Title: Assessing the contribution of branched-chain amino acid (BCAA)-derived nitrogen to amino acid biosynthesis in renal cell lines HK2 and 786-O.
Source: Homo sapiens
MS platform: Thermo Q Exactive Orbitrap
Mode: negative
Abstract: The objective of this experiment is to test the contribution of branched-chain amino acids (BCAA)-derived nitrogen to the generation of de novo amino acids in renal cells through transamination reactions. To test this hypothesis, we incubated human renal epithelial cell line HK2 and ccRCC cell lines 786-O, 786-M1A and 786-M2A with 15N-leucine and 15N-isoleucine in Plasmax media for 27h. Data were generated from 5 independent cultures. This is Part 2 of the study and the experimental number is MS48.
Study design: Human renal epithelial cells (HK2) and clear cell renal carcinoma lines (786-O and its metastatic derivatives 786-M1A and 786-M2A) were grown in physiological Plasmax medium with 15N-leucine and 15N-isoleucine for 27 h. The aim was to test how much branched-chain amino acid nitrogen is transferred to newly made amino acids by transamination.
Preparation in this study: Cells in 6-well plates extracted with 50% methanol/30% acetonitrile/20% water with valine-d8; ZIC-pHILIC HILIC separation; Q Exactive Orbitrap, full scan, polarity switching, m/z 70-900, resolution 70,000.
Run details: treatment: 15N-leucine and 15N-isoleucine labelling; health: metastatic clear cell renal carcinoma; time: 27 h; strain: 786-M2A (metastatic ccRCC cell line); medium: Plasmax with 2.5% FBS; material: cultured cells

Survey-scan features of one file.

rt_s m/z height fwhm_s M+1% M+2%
1073 172.916 5.8e5 20 - -
1073 125.900 1.9e5 14 - -
1073 118.951 1.5e5 44 - -
1073 196.866 1.5e5 33 - -
1073 116.964 8.9e4 12 - -
1073 114.980 7.3e4 14 - -
1074 96.969 8.3e5 22 - -
1074 94.993 7.8e5 13 - -
1074 254.862 1.1e5 13 - -
1074 256.863 6.4e4 5 - -
1075 123.902 5.8e5 13 - -
1077 162.954 9.1e4 11 - -
1078 140.965 1.9e5 71 - -
1079 123.902 6.7e5 13 - -
1079 113.024 5.7e4 18 - -
1080 116.928 5.5e5 5 - -
1080 130.964 5.9e4 68 - -
1080 306.076 5.5e4 119 - -
1082 84.009 6.3e5 18 - -
1082 125.900 2.2e5 8 - -
1082 375.868 7.3e4 9 - -
1086 125.900 2.4e5 5 - -
1086 136.962 9.8e4 53 - -
1088 120.972 2.5e5 51 - -
1088 134.985 1.3e5 96 - -
1088 405.846 6.8e4 48 - -
1089 78.959 1.1e5 154 - -
1089 160.936 5.8e4 56 - -
1091 107.934 4.1e5 41 - -
1092 95.980 2.9e5 43 - -
1093 546.824 5.9e4 29 - -
1093 129.019 5.8e4 24 - -
1094 101.981 2.5e5 88 - -
1094 146.024 2.0e5 162 - -
1096 125.900 2.4e5 11 - -
1098 417.855 6.1e4 42 - -
1099 157.123 9.0e5 82 - -
1099 80.012 8.1e5 11 - -
1099 347.885 1.1e5 30 - -
1099 367.881 9.3e4 29 - -
1099 670.756 5.7e4 22 - -
1101 612.796 1.0e5 34 - -
1101 344.877 9.2e4 82 - -
1101 556.804 5.6e4 18 - -
1103 125.900 1.9e5 5 - -
1105 105.936 7.1e5 47 - -
1105 364.873 8.1e4 52 - -
1106 139.975 3.2e5 27 - -
1106 156.951 8.5e4 17 - -
1106 100.975 5.5e4 19 - -
1107 80.012 5.9e5 5 4 -
1107 96.009 1.8e5 101 - -
1108 311.891 8.4e4 15 - -
1110 84.009 6.0e5 20 4 -
1110 115.040 2.0e5 52 - -
1110 138.941 1.8e5 17 - -
1111 200.933 8.9e4 74 - -
1112 98.967 8.2e4 226 - -
1113 95.980 3.0e5 13 - -
1113 125.900 1.8e5 39 - -
1113 397.859 7.5e4 68 - -
1113 160.849 5.7e4 89 - -
1115 146.966 3.0e5 23 - -
1115 76.970 1.9e5 57 - -
1116 85.029 2.3e5 97 - -
1116 92.021 1.8e5 168 - -
1116 115.003 8.4e4 62 - -
1117 118.918 8.5e4 10 - -
1119 129.092 5.0e5 6 - -
1122 123.902 5.1e5 8 - -
1124 84.009 6.1e5 55 - -
1124 129.092 5.3e5 8 - -
1125 89.024 2.0e5 82 - -
1125 78.919 1.3e5 40 - -
1126 123.902 4.9e5 14 - -
1128 146.966 4.8e5 14 - -
1128 291.895 9.7e4 83 - -
1129 122.967 6.4e5 19 - -
1129 76.970 1.9e5 14 - -
1133 116.959 5.6e5 20 - -
1134 115.040 2.0e5 26 - -
1137 120.972 2.8e5 26 - -
1139 80.917 1.9e5 65 - -
1139 117.928 1.7e5 95 - -
1139 500.814 7.2e4 90 - -
1139 118.927 6.0e4 140 - -
1142 115.040 2.0e5 10 - -
1148 123.902 4.7e5 13 - -
1148 89.024 2.0e5 32 - -
1148 101.024 1.7e5 177 - -
1148 115.003 8.2e4 23 - -
1152 125.900 1.8e5 13 - -
1153 146.966 7.0e5 33 - -
1153 105.936 5.7e5 22 - -
1153 76.970 1.8e5 23 - -
1155 96.977 2.1e5 92 - -
1156 196.903 1.0e5 141 - -
1156 99.926 9.9e4 130 - -
1158 85.029 2.2e5 27 - -
1158 96.960 9.3e4 212 - -
